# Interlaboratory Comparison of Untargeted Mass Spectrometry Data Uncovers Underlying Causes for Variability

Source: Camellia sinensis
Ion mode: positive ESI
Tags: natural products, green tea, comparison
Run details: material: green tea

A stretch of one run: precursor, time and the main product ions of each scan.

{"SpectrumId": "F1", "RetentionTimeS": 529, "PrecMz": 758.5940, "data": [[719.339, 22], [185.076, 58], [184.074, 999]]}

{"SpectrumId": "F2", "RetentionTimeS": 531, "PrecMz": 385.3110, "data": [[369.387, 266], [369.270, 45], [369.230, 65], [368.405, 145], [368.384, 626], [367.338, 44], [347.233, 68], [345.221, 58], [343.210, 52], [328.266, 51], [325.326, 82], [324.343, 119], [324.327, 248], [297.267, 49], [296.335, 65], [255.188, 46], [239.238, 46], [184.075, 100], [138.831, 67], [106.070, 84], [105.070, 999], [95.085, 87]]}

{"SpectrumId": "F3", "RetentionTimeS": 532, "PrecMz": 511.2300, "data": [[495.352, 32], [495.300, 31], [493.329, 27], [475.270, 66], [473.319, 24], [471.342, 43], [471.311, 28], [469.319, 25], [455.352, 26], [448.770, 49], [425.225, 35], [395.266, 26], [385.298, 27], [385.182, 44], [373.224, 26], [371.166, 60], [340.295, 221], [339.290, 999], [328.207, 24], [265.250, 67], [155.011, 79], [135.117, 41]]}

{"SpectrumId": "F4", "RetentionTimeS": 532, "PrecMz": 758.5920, "data": [[185.076, 64], [184.074, 999]]}

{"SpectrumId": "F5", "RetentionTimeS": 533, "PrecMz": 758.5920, "data": [[185.078, 68], [184.074, 999]]}

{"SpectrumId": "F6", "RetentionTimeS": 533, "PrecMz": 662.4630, "data": [[607.389, 22], [185.076, 57], [184.074, 999]]}

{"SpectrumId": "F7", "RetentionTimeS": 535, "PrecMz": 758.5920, "data": [[185.077, 65], [184.074, 999]]}

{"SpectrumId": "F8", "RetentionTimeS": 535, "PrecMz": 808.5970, "data": [[794.529, 207], [792.521, 64], [791.559, 121], [790.560, 305], [789.548, 23], [773.550, 44], [772.549, 108], [754.538, 31], [691.475, 39], [690.464, 107], [651.443, 83], [650.438, 206], [185.077, 33], [184.074, 999]]}

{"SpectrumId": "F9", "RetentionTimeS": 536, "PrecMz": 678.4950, "data": [[185.075, 63], [184.074, 999]]}

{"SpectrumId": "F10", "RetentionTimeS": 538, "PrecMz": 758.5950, "data": [[185.078, 75], [184.074, 999]]}

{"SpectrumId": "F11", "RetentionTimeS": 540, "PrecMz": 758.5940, "data": [[185.078, 73], [184.074, 999]]}

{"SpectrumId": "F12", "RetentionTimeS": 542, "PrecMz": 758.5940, "data": [[185.076, 72], [184.074, 999]]}

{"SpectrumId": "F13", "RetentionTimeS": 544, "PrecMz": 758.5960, "data": [[185.078, 70], [184.074, 999]]}

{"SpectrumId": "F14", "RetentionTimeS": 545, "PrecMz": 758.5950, "data": [[185.076, 63], [184.074, 999]]}

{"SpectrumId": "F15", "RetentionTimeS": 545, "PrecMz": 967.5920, "data": [[129.825, 999]]}

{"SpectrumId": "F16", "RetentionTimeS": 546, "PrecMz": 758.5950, "data": [[185.077, 60], [184.074, 999]]}

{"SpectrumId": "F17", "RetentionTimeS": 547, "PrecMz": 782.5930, "data": [[441.296, 43], [365.191, 39], [185.076, 56], [184.075, 999]]}

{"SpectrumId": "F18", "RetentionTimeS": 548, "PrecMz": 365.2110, "data": [[331.328, 390], [327.073, 258], [326.915, 417], [325.236, 270], [324.334, 999], [324.318, 958], [285.908, 266], [285.102, 562], [265.079, 345], [240.271, 452], [213.164, 290], [203.051, 395], [199.110, 472], [175.039, 298], [161.128, 282], [143.103, 286], [107.071, 329], [100.110, 540]]}

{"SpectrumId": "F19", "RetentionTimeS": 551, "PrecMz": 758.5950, "data": [[185.077, 64], [184.074, 999]]}

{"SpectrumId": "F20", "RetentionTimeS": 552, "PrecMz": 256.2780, "data": [[172.171, 197], [116.108, 470], [102.092, 982], [100.074, 202], [88.076, 999], [74.059, 266]]}

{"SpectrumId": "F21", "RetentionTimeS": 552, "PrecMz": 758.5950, "data": [[185.077, 66], [184.074, 999]]}

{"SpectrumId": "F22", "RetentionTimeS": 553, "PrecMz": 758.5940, "data": [[185.078, 67], [184.074, 999]]}

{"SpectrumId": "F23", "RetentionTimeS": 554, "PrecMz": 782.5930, "data": [[768.516, 51], [185.078, 51], [184.074, 999]]}

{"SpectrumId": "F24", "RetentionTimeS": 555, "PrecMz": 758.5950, "data": [[185.076, 71], [184.074, 999]]}

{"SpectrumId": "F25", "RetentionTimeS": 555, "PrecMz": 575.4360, "data": [[533.317, 448], [415.334, 444], [319.258, 660], [313.273, 436], [263.234, 907], [245.229, 416], [239.240, 599], [137.132, 836], [135.120, 585], [111.115, 510], [109.102, 730], [97.101, 693], [95.086, 525], [85.103, 400], [83.087, 403], [81.072, 999]]}

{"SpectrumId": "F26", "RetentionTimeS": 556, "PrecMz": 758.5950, "data": [[185.077, 66], [184.074, 999]]}

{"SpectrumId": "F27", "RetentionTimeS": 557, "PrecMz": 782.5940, "data": [[185.075, 62], [184.074, 999]]}

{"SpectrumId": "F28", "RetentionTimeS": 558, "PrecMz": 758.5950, "data": [[185.078, 75], [184.074, 999]]}

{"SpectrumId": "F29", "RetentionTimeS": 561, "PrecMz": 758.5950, "data": [[185.077, 66], [184.074, 999]]}

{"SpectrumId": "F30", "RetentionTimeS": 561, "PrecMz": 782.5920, "data": [[768.514, 66], [603.459, 28], [601.447, 32], [313.274, 24], [185.077, 60], [184.074, 999]]}

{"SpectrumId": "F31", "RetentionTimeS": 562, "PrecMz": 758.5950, "data": [[185.077, 68], [184.074, 999]]}

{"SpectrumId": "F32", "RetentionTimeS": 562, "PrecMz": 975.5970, "data": [[975.740, 5], [975.686, 7], [975.565, 999], [974.553, 7]]}

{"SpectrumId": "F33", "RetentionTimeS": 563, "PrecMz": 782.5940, "data": [[768.517, 55], [603.460, 40], [313.275, 23], [185.076, 49], [184.074, 999]]}

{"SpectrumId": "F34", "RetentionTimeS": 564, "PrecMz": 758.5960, "data": [[185.077, 72], [184.074, 999]]}

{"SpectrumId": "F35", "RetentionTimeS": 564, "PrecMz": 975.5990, "data": [[975.565, 999], [974.536, 7]]}

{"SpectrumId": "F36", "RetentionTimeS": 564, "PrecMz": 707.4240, "data": [[707.481, 42], [707.397, 999], [707.316, 8], [706.515, 5]]}

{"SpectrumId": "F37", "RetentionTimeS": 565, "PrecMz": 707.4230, "data": [[707.482, 46], [707.397, 999], [706.505, 8]]}

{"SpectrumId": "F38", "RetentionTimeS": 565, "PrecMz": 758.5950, "data": [[185.077, 66], [184.074, 999]]}

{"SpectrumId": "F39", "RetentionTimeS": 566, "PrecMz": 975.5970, "data": [[975.564, 999], [974.548, 11]]}

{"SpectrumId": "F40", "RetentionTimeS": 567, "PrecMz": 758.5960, "data": [[185.077, 70], [184.074, 999]]}

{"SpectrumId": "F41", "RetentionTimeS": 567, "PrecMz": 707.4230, "data": [[184.072, 999]]}

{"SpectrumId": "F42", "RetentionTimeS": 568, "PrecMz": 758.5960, "data": [[185.076, 63], [184.074, 999]]}

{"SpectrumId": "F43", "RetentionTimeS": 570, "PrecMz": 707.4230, "data": [[669.461, 528], [664.466, 614], [663.453, 999], [313.273, 514], [227.124, 589], [184.073, 626], [171.100, 464]]}

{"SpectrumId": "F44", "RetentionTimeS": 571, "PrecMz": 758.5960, "data": [[185.077, 68], [184.074, 999]]}

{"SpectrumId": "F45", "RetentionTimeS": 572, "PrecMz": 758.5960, "data": [[185.077, 72], [184.074, 999]]}

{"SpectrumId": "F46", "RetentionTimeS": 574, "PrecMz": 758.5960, "data": [[185.076, 64], [184.074, 999]]}

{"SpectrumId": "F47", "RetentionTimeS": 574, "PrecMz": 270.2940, "data": [[254.245, 21], [159.159, 102], [158.155, 999], [71.086, 167], [57.070, 31]]}

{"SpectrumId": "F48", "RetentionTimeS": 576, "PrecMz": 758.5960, "data": [[185.077, 71], [184.074, 999]]}

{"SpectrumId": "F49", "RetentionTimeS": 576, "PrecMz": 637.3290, "data": [[623.508, 47], [622.479, 33], [621.267, 32], [620.635, 29], [620.255, 162], [619.255, 306], [583.247, 70], [582.245, 277], [581.240, 999], [559.236, 94], [526.182, 53], [525.179, 96], [470.159, 67], [393.083, 30], [385.178, 80], [313.277, 36], [311.288, 73], [283.264, 101], [280.226, 36], [184.078, 50], [89.061, 30]]}

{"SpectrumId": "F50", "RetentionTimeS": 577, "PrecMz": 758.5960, "data": [[185.077, 66], [184.112, 21], [184.074, 999]]}

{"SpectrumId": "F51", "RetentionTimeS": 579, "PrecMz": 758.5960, "data": [[185.077, 61], [184.113, 22], [184.074, 999]]}
